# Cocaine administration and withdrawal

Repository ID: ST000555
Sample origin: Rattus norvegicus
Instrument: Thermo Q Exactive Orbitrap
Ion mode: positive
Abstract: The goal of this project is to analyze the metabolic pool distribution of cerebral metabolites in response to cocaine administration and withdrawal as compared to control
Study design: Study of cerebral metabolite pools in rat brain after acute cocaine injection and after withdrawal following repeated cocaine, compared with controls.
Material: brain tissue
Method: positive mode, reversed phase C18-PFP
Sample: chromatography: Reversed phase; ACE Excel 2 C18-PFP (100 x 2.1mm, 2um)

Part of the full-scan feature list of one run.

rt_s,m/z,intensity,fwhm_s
30,146.2,1.0e6,4
33,119.1,3.6e5,3
33,138.1,3.0e5,4
33,233.9,1.5e5,4
33,122.9,8.1e6,4
33,105.1,1.7e6,3
33,218.8,1.6e6,3
33,136.9,1.1e6,3
33,219.9,4.5e5,3
33,166.1,2.6e5,3
33,178.9,2.6e5,3
33,232.8,2.4e5,3
33,121.1,1.8e5,4
33,150.9,4.0e6,4
33,166.8,6.3e5,4
33,164.8,6.0e5,4
33,138.9,5.8e5,3
33,133.0,5.1e5,4
33,220.9,4.9e5,4
33,89.2,2.5e5,4
33,234.8,2.2e5,2
33,149.0,1.5e5,4
34,103.3,6.8e5,4
35,147.1,4.0e6,2
37,168.9,5.2e5,3
37,274.9,2.6e5,2
37,185.1,2.6e5,3
37,342.8,1.9e5,2
37,290.9,1.8e5,2
37,358.8,1.6e5,2
37,494.8,1.5e5,2
37,326.8,1.4e5,2
37,107.0,4.8e5,3
37,191.0,4.7e5,2
37,207.1,3.1e5,2
37,258.9,2.2e5,2
37,578.7,1.6e5,2
37,194.1,3.6e5,2
37,178.2,1.7e5,4
38,213.1,4.7e5,1
